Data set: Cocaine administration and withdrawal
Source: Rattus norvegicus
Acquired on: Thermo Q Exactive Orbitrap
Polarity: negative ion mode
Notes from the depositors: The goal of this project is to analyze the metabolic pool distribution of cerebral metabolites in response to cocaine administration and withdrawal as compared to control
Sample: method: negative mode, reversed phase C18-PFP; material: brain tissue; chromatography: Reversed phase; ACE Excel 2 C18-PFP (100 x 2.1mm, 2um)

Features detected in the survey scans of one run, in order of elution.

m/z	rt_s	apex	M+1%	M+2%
486.1	165	9.1e3	-	-
467.2	165	9.0e3	-	-
894.6	165	7.2e3	65	-
345.2	165	6.4e3	-	-
380.2	165	1.8e4	36	-
230.2	165	1.7e4	18	-
837.1	165	1.3e4	-	-
712.3	165	1.0e4	25	-
800.6	165	8.5e3	-	-
801.7	165	8.3e3	39	-
480.2	165	6.3e3	29	-
534.1	165	6.3e3	-	-
422.1	166	2.1e4	-	-
359.1	166	2.0e4	33	-
781.3	166	8.6e3	-	-
631.2	166	6.6e3	-	-
520.2	166	6.2e3	-	-
372.3	166	5.9e3	-	-
859.5	166	5.8e3	-	-
780.4	166	8.0e3	-	-
425.3	166	7.5e3	42	-
969.6	166	6.3e3	-	-
323.1	167	1.1e4	-	-
969.0	167	9.7e3	48	-
556.1	167	6.5e3	-	-
305.1	167	1.3e4	23	-
930.1	167	7.1e3	-	-
387.3	167	5.9e3	-	-
370.2	168	9.3e3	-	-
861.2	168	8.6e3	-	-
388.1	168	5.7e3	-	-
410.3	168	2.3e4	36	-
736.2	168	1.6e4	48	26
265.1	169	3.7e4	20	-
839.1	169	8.6e3	-	-
379.1	169	2.2e4	-	-
263.1	169	1.8e4	-	-
359.2	170	2.8e4	-	-
381.2	170	8.6e3	-	-
229.1	170	8.3e3	-	-
264.2	170	6.0e3	-	-
761.2	170	5.8e3	-	-
574.2	170	1.1e4	39	-
750.0	170	1.1e4	-	-
522.2	170	1.2e4	26	-
515.3	170	8.0e3	50	-
206.0	171	1.9e4	22	11
354.2	171	9.8e3	-	-
699.1	172	2.0e4	39	24
920.1	172	5.7e3	-	-
340.3	172	2.5e4	27	-
388.1	172	2.0e4	29	-
465.1	172	1.8e4	33	-
551.0	172	1.4e4	49	-
267.2	172	1.2e4	28	-
899.0	172	1.1e4	-	-
238.1	172	1.1e4	-	-
240.1	172	8.5e3	-	-
386.2	172	8.0e3	-	-
373.1	172	6.8e3	-	-
920.9	172	6.6e3	-	-
356.2	172	6.4e3	-	-
959.2	172	6.3e3	89	-
584.8	172	5.9e3	-	-
433.2	172	5.8e3	-	-
283.2	172	5.8e3	-	-
336.1	173	3.9e4	-	-
640.0	173	2.2e4	66	-
330.1	173	1.9e4	-	-
441.2	173	1.4e4	36	-
494.7	173	1.1e4	-	-
845.0	173	9.4e3	-	-
318.2	173	9.2e3	-	-
867.9	173	8.0e3	-	-
906.2	173	7.9e3	-	-
857.0	173	7.8e3	-	-
853.2	173	7.5e3	-	-
942.8	173	7.3e3	58	-
496.9	173	7.2e3	-	-
697.9	173	6.6e3	-	-
332.1	173	6.5e3	-	-
637.1	173	6.0e3	-	-
309.2	173	5.8e3	-	-
859.2	173	2.5e4	-	-
642.1	173	2.2e4	32	-
183.1	173	1.9e4	-	-
423.1	173	1.9e4	-	-
378.1	173	1.7e4	-	-
839.0	173	1.5e4	58	-
692.0	173	1.5e4	-	-
693.2	173	1.2e4	-	-
786.2	173	1.2e4	-	-
637.9	173	1.1e4	55	-
517.1	173	1.0e4	-	-
624.0	173	9.5e3	-	-
430.2	173	9.2e3	46	-
882.9	173	8.2e3	-	-
185.1	173	7.7e3	-	-
882.0	173	7.6e3	-	-
874.1	173	7.4e3	78	-
